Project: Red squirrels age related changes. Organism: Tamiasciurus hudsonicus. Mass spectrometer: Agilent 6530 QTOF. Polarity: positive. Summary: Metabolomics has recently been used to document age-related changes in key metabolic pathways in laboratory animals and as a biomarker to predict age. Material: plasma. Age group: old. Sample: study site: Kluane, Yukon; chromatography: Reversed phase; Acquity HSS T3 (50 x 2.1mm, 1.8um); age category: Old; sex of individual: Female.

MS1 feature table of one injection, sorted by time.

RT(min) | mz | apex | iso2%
23.15 | 893.553 | 4.1e3 | -
23.15 | 429.766 | 3.6e3 | -
23.15 | 864.032 | 3.4e3 | -
23.16 | 447.761 | 1.5e4 | -
23.16 | 871.560 | 6.5e3 | -
23.16 | 887.570 | 3.8e3 | -
23.16 | 756.510 | 3.7e3 | -
23.16 | 865.038 | 3.4e3 | -
23.16 | 754.505 | 3.1e3 | -
23.17 | 287.237 | 2.0e4 | -
23.17 | 179.109 | 1.8e4 | -
23.17 | 336.290 | 1.1e4 | -
23.17 | 902.575 | 6.1e3 | -
23.17 | 926.568 | 3.4e3 | -
23.17 | 903.727 | 3.1e3 | -
23.17 | 923.562 | 3.1e3 | -
23.18 | 881.734 | 4.9e3 | -
23.18 | 416.757 | 4.7e3 | -
23.18 | 901.718 | 4.6e3 | -
23.18 | 807.555 | 3.4e3 | -
23.18 | 881.570 | 2.1e4 | -
23.18 | 804.571 | 1.8e4 | -
23.18 | 383.331 | 9.5e3 | -
23.18 | 671.573 | 9.4e3 | 18
23.18 | 450.768 | 4.6e3 | -
23.18 | 401.341 | 4.5e3 | -
23.19 | 770.531 | 9.5e3 | -
23.19 | 423.337 | 7.9e3 | -
23.19 | 448.767 | 7.4e3 | -
23.19 | 877.710 | 6.1e3 | -
23.19 | 440.371 | 5.9e3 | -
23.19 | 453.333 | 5.1e3 | -
23.19 | 441.366 | 3.6e3 | -
23.19 | 754.521 | 3.1e3 | -
23.19 | 876.032 | 3.0e3 | -
23.20 | 861.594 | 1.5e4 | -
23.20 | 317.246 | 1.1e4 | -
23.20 | 449.770 | 4.5e3 | -
23.20 | 439.768 | 3.5e3 | -
23.20 | 457.270 | 3.4e3 | -
23.21 | 263.238 | 1.7e4 | -
23.21 | 314.237 | 1.2e4 | -
23.21 | 844.566 | 9.8e3 | -
23.21 | 187.622 | 8.9e3 | -
23.21 | 245.226 | 4.4e3 | -
23.21 | 915.531 | 3.3e3 | -
23.22 | 436.768 | 1.8e4 | -
23.22 | 445.757 | 4.3e3 | -
23.22 | 854.045 | 3.4e3 | -
23.23 | 832.041 | 7.7e3 | -
23.23 | 824.553 | 1.9e4 | -
23.23 | 850.580 | 1.5e4 | -
23.23 | 382.225 | 7.4e3 | -
23.23 | 323.227 | 7.4e3 | -
23.23 | 364.252 | 5.3e3 | -
23.23 | 384.221 | 3.4e3 | -
23.24 | 414.756 | 1.5e4 | -
23.24 | 809.534 | 1.0e4 | -
23.24 | 364.713 | 7.6e3 | -
23.24 | 824.042 | 6.0e3 | -
23.24 | 547.887 | 4.1e3 | -
23.25 | 823.551 | 1.0e4 | -
23.25 | 811.026 | 3.6e3 | -
23.25 | 759.544 | 3.4e3 | -
23.26 | 802.035 | 7.3e3 | -
23.26 | 423.745 | 3.5e3 | -
23.26 | 415.755 | 2.9e3 | -
23.27 | 801.558 | 1.2e4 | -
23.27 | 421.762 | 4.7e3 | -
23.27 | 378.781 | 4.3e3 | -
23.27 | 344.698 | 3.8e3 | -
23.27 | 803.028 | 2.9e3 | -
23.28 | 407.753 | 6.5e3 | -
23.28 | 892.559 | 2.9e3 | -
23.29 | 816.040 | 3.1e3 | -
23.30 | 360.324 | 1.8e4 | -
23.30 | 419.260 | 4.1e3 | -
23.30 | 434.763 | 3.4e3 | -
23.30 | 408.245 | 3.3e3 | -
23.30 | 377.722 | 3.0e3 | -
23.31 | 580.434 | 1.8e4 | -
23.31 | 860.572 | 1.6e4 | -
23.31 | 861.564 | 8.8e3 | -
23.31 | 780.550 | 8.4e3 | -
23.31 | 436.760 | 8.3e3 | -
23.31 | 835.031 | 5.4e3 | -
23.31 | 602.416 | 4.9e3 | -
23.31 | 857.042 | 4.2e3 | -
23.32 | 838.050 | 5.4e3 | -
23.32 | 438.757 | 4.9e3 | -
23.32 | 369.157 | 4.1e3 | -
23.32 | 856.041 | 3.0e3 | -
23.33 | 437.761 | 7.4e3 | -
23.33 | 261.174 | 4.6e3 | -
23.33 | 628.935 | 4.3e3 | -
23.33 | 782.568 | 2.1e4 | -
23.33 | 829.062 | 3.7e3 | -
23.33 | 386.776 | 3.5e3 | -
23.33 | 914.527 | 3.3e3 | -
23.33 | 895.536 | 3.0e3 | -
23.34 | 419.763 | 1.1e4 | -
23.34 | 902.563 | 4.5e3 | -
23.34 | 730.479 | 4.3e3 | -
23.35 | 367.260 | 1.5e4 | -
23.35 | 345.279 | 1.4e4 | -
23.35 | 837.045 | 7.0e3 | -
23.35 | 899.549 | 4.7e3 | -
23.35 | 628.430 | 3.4e3 | -
23.35 | 848.040 | 3.3e3 | -
23.35 | 849.043 | 3.0e3 | -
23.36 | 606.446 | 6.7e3 | -
23.36 | 708.462 | 5.1e3 | -
23.37 | 321.279 | 1.7e4 | -
23.37 | 835.552 | 1.1e4 | -
23.37 | 367.142 | 7.8e3 | -
23.37 | 861.586 | 7.1e3 | -
23.37 | 686.448 | 6.7e3 | -
23.37 | 824.033 | 3.2e3 | -
23.37 | 845.035 | 3.2e3 | -
23.38 | 642.425 | 1.1e4 | -
23.38 | 836.043 | 8.4e3 | -
23.38 | 664.438 | 8.4e3 | -
23.38 | 877.583 | 4.7e3 | -
23.38 | 449.265 | 4.3e3 | -
23.38 | 661.958 | 3.5e3 | -
23.38 | 620.411 | 1.3e4 | -
23.38 | 639.942 | 4.9e3 | -
23.38 | 756.532 | 3.5e3 | -
23.38 | 826.037 | 3.1e3 | -
23.39 | 175.622 | 1.5e4 | -
23.39 | 617.929 | 5.1e3 | -
23.39 | 271.263 | 4.7e3 | -
23.39 | 807.565 | 4.5e3 | -
23.39 | 155.112 | 4.5e3 | -
23.40 | 576.386 | 1.3e4 | -
23.40 | 598.397 | 1.2e4 | -
23.40 | 441.298 | 6.1e3 | -
23.40 | 595.919 | 5.6e3 | -
23.40 | 417.751 | 4.3e3 | -
23.41 | 827.566 | 1.1e4 | -
23.41 | 573.904 | 5.7e3 | -
23.41 | 351.147 | 5.4e3 | -
23.41 | 827.037 | 3.8e3 | -
23.41 | 479.333 | 3.3e3 | -
23.41 | 823.028 | 3.3e3 | -
23.42 | 554.372 | 1.2e4 | -
23.42 | 814.033 | 7.3e3 | -
23.42 | 551.891 | 5.2e3 | -
23.42 | 770.562 | 5.1e3 | -
23.43 | 788.577 | 1.7e4 | -
23.43 | 529.878 | 4.9e3 | -
23.43 | 899.528 | 4.5e3 | -
23.43 | 521.364 | 3.6e3 | -
23.43 | 532.361 | 1.2e4 | -
23.43 | 997.700 | 9.9e3 | -
23.43 | 811.565 | 6.5e3 | -
23.43 | 507.863 | 4.2e3 | -
23.44 | 488.333 | 1.2e4 | -
23.44 | 510.346 | 1.2e4 | -
23.44 | 953.675 | 1.1e4 | -
23.44 | 900.555 | 5.0e3 | -
23.44 | 449.765 | 4.4e3 | -
23.44 | 485.850 | 4.0e3 | -
23.45 | 909.644 | 1.3e4 | -
23.45 | 860.583 | 1.2e4 | -
23.45 | 440.770 | 1.1e4 | -
23.45 | 466.320 | 9.9e3 | -
23.45 | 870.575 | 6.2e3 | -
23.45 | 886.577 | 3.8e3 | -
23.45 | 463.835 | 3.4e3 | -
23.46 | 828.571 | 1.3e4 | -
23.46 | 852.574 | 7.0e3 | -
23.46 | 444.307 | 6.7e3 | -
23.46 | 851.564 | 5.7e3 | -
23.46 | 896.753 | 4.0e3 | -
23.46 | 933.719 | 3.4e3 | -
23.46 | 917.713 | 3.3e3 | 56
23.46 | 440.263 | 3.1e3 | -
23.46 | 926.536 | 3.1e3 | 58
23.46 | 925.531 | 3.1e3 | -
23.47 | 901.723 | 1.7e4 | -
23.47 | 847.568 | 8.2e3 | -
23.47 | 182.968 | 5.2e3 | -
23.47 | 897.751 | 4.0e3 | -
23.47 | 422.292 | 3.6e3 | -
23.47 | 922.563 | 3.2e3 | 80
23.48 | 777.576 | 1.5e4 | 17
23.48 | 877.721 | 1.3e4 | -
23.48 | 812.571 | 6.5e3 | -
23.48 | 760.576 | 6.2e3 | -
23.48 | 661.527 | 4.2e3 | -
23.48 | 418.759 | 1.5e4 | -
23.48 | 441.296 | 1.5e4 | -
23.48 | 430.770 | 9.0e3 | -
23.48 | 419.268 | 8.0e3 | -
23.48 | 423.325 | 7.5e3 | -
23.48 | 833.578 | 3.9e3 | -
23.48 | 783.560 | 3.3e3 | -
23.48 | 855.726 | 3.3e3 | -
23.49 | 733.543 | 1.2e4 | 19
23.49 | 832.591 | 6.1e3 | -
23.50 | 168.117 | 1.5e4 | -
23.50 | 188.630 | 1.5e4 | -
23.50 | 453.334 | 1.2e4 | -
23.50 | 369.351 | 1.0e4 | -
23.50 | 689.517 | 1.0e4 | 26
23.50 | 316.253 | 7.2e3 | -
23.50 | 900.573 | 4.9e3 | -
23.50 | 594.447 | 3.8e3 | -
23.51 | 671.574 | 1.3e4 | -
23.51 | 541.352 | 9.1e3 | -
23.51 | 399.325 | 5.9e3 | -
23.51 | 525.363 | 4.9e3 | -
23.51 | 718.507 | 4.3e3 | -
23.51 | 869.589 | 3.9e3 | -
23.51 | 431.347 | 3.2e3 | -
23.52 | 645.491 | 1.0e4 | 19
23.52 | 910.574 | 5.5e3 | -
23.52 | 869.582 | 3.9e3 | -
23.53 | 601.470 | 8.7e3 | -
23.53 | 809.564 | 6.6e3 | -
23.53 | 828.045 | 3.6e3 | -
23.53 | 894.553 | 3.4e3 | -
23.53 | 435.780 | 8.4e3 | -
23.53 | 557.440 | 6.9e3 | -
23.53 | 436.765 | 4.9e3 | -
23.53 | 908.559 | 4.4e3 | -
23.53 | 829.049 | 4.3e3 | -
23.54 | 358.713 | 6.0e3 | -
23.54 | 758.550 | 4.7e3 | -
23.54 | 463.379 | 4.6e3 | -
23.54 | 513.413 | 4.4e3 | -
23.55 | 837.560 | 2.0e4 | -
23.55 | 506.362 | 1.6e4 | -
23.55 | 378.729 | 1.1e4 | -
23.55 | 437.760 | 8.6e3 | -
23.55 | 839.057 | 6.7e3 | -
23.55 | 902.544 | 4.8e3 | -
23.55 | 438.758 | 4.2e3 | -
23.55 | 369.159 | 3.5e3 | -
23.55 | 849.054 | 3.5e3 | -
23.55 | 444.769 | 3.1e3 | -
23.57 | 429.272 | 1.2e4 | -
23.58 | 392.797 | 5.0e3 | -
23.58 | 829.569 | 1.4e4 | -
23.58 | 830.579 | 1.2e4 | 48
23.58 | 831.062 | 4.7e3 | -
23.59 | 421.770 | 9.6e3 | -
23.59 | 822.066 | 5.4e3 | -
23.60 | 897.529 | 6.3e3 | -
23.60 | 904.533 | 3.7e3 | -
23.60 | 422.265 | 3.6e3 | -
23.60 | 742.534 | 3.5e3 | -
23.61 | 892.566 | 4.4e3 | -
23.61 | 886.555 | 4.0e3 | -
23.62 | 883.556 | 3.6e3 | -
23.62 | 884.562 | 3.5e3 | -
23.62 | 850.057 | 3.5e3 | -
23.63 | 845.603 | 1.3e4 | -
23.63 | 406.760 | 5.6e3 | -
23.63 | 842.057 | 4.1e3 | -
23.63 | 390.729 | 6.0e3 | -
23.63 | 888.571 | 5.8e3 | -
23.63 | 872.582 | 4.5e3 | -
23.63 | 861.567 | 3.8e3 | -
23.63 | 760.561 | 3.6e3 | -
23.63 | 862.055 | 3.6e3 | -
23.64 | 808.581 | 2.0e4 | -
23.64 | 440.770 | 9.9e3 | -
23.64 | 432.773 | 9.8e3 | -
23.64 | 441.277 | 5.6e3 | -
23.64 | 758.564 | 5.3e3 | -
23.64 | 367.335 | 4.1e3 | -
23.64 | 807.565 | 2.9e3 | -
23.65 | 897.549 | 4.3e3 | -
23.65 | 811.585 | 3.4e3 | -
23.66 | 697.526 | 1.6e4 | 14
23.66 | 874.580 | 1.0e4 | 77
23.66 | 829.595 | 6.5e3 | -
23.66 | 357.250 | 5.5e3 | -
23.66 | 922.534 | 4.0e3 | -
23.67 | 705.554 | 4.9e3 | -
23.67 | 770.528 | 3.1e3 | -
23.68 | 841.049 | 3.2e3 | -
23.68 | 748.548 | 2.9e3 | -
23.68 | 853.721 | 8.4e3 | -
23.68 | 672.563 | 6.0e3 | -
23.68 | 897.760 | 5.9e3 | -
23.68 | 400.793 | 4.7e3 | -
23.68 | 933.721 | 4.6e3 | 73
23.69 | 830.588 | 6.0e3 | -
23.69 | 875.750 | 3.4e3 | -
23.69 | 863.575 | 3.3e3 | -
23.70 | 555.371 | 7.0e3 | -
23.71 | 608.466 | 1.8e4 | 9
23.71 | 630.448 | 7.6e3 | -
23.71 | 880.531 | 6.2e3 | -
23.71 | 806.567 | 6.0e3 | -
23.71 | 507.364 | 5.7e3 | -
23.71 | 834.585 | 4.8e3 | -
23.71 | 941.517 | 3.1e3 | -
23.72 | 902.519 | 5.0e3 | -
23.72 | 882.543 | 4.8e3 | 88
23.72 | 441.270 | 4.1e3 | -
23.72 | 853.572 | 4.0e3 | -
23.72 | 353.149 | 3.5e3 | -
23.72 | 453.764 | 3.0e3 | -
23.73 | 441.772 | 4.7e3 | -
23.73 | 814.578 | 4.2e3 | -
23.73 | 892.540 | 3.2e3 | -
23.73 | 828.603 | 1.9e4 | -
23.73 | 867.592 | 1.6e4 | -
23.73 | 832.603 | 1.4e4 | -
23.73 | 854.586 | 1.2e4 | -
23.73 | 851.596 | 8.9e3 | -
23.73 | 740.560 | 3.4e3 | -
23.74 | 784.566 | 6.0e3 | -
23.74 | 433.777 | 3.5e3 | -
23.75 | 870.575 | 5.4e3 | -
23.75 | 370.352 | 3.5e3 | -
23.76 | 370.257 | 1.4e4 | -
23.76 | 379.245 | 6.4e3 | -
23.76 | 863.566 | 4.5e3 | -
23.76 | 720.529 | 3.1e3 | -
23.76 | 770.041 | 3.0e3 | -
23.77 | 431.766 | 9.1e3 | -
23.77 | 890.570 | 7.6e3 | -
23.78 | 641.406 | 1.4e4 | 16
23.78 | 497.363 | 1.4e4 | 13
23.78 | 928.528 | 5.6e3 | -
23.78 | 780.534 | 3.3e3 | -
23.79 | 927.532 | 7.6e3 | -
23.79 | 351.148 | 7.4e3 | -
23.79 | 820.047 | 4.9e3 | -
23.79 | 428.758 | 4.0e3 | -
23.79 | 892.553 | 3.0e3 | -
23.79 | 353.146 | 3.0e3 | -
23.79 | 941.508 | 3.0e3 | -
23.79 | 385.346 | 8.0e3 | -
23.79 | 884.577 | 5.0e3 | -
23.80 | 804.608 | 2.1e4 | -
23.80 | 743.566 | 9.1e3 | 28
23.80 | 829.606 | 8.8e3 | -
23.80 | 775.564 | 6.7e3 | -
23.80 | 380.267 | 4.3e3 | -
23.80 | 731.564 | 3.9e3 | -
23.80 | 881.529 | 3.9e3 | -
23.81 | 625.412 | 5.2e3 | -
23.82 | 145.954 | 2.1e4 | 15
23.82 | 868.602 | 1.1e4 | -
23.82 | 599.434 | 6.8e3 | -
23.82 | 176.953 | 3.9e3 | -
23.82 | 133.930 | 3.6e3 | -
23.82 | 205.988 | 3.5e3 | -
23.82 | 927.736 | 3.5e3 | -
23.82 | 738.545 | 3.5e3 | -
23.82 | 139.984 | 3.1e3 | -
23.82 | 704.531 | 3.0e3 | -
23.83 | 140.995 | 1.6e4 | -
23.83 | 673.517 | 9.9e3 | -
23.83 | 653.477 | 8.0e3 | -
23.83 | 896.766 | 7.4e3 | -
23.83 | 174.958 | 6.6e3 | -
23.83 | 142.990 | 6.4e3 | -
23.83 | 872.765 | 5.4e3 | -
23.83 | 874.781 | 4.9e3 | -
23.83 | 469.342 | 3.2e3 | -
23.84 | 776.574 | 1.8e4 | -
23.84 | 671.571 | 1.5e4 | -
23.84 | 853.712 | 1.0e4 | -
23.84 | 173.961 | 8.2e3 | -
23.84 | 897.762 | 7.2e3 | -
23.84 | 116.986 | 6.7e3 | -
23.84 | 917.719 | 6.4e3 | 40
23.84 | 98.961 | 3.8e3 | -
23.84 | 99.969 | 1.8e4 | -
23.84 | 820.555 | 1.0e4 | -
23.84 | 852.602 | 8.1e3 | -
23.84 | 830.614 | 6.0e3 | -
23.84 | 872.591 | 3.9e3 | -
23.84 | 138.972 | 3.8e3 | -
23.84 | 155.003 | 3.5e3 | -
23.84 | 831.606 | 3.4e3 | -
23.85 | 810.587 | 1.2e4 | -
23.85 | 788.598 | 8.9e3 | -
23.85 | 870.610 | 4.4e3 | -
23.85 | 441.275 | 3.5e3 | -
23.85 | 892.592 | 3.4e3 | -
23.85 | 922.528 | 3.3e3 | -
23.85 | 188.978 | 2.9e3 | -
23.86 | 364.257 | 1.5e4 | -
23.86 | 785.539 | 4.3e3 | -
23.86 | 764.526 | 3.6e3 | -
23.86 | 779.538 | 3.4e3 | -
23.87 | 741.550 | 5.5e3 | -
23.87 | 126.986 | 4.3e3 | -
23.87 | 393.757 | 3.5e3 | -
23.87 | 773.532 | 2.9e3 | -
23.88 | 719.570 | 1.3e4 | -
23.88 | 672.576 | 8.3e3 | -
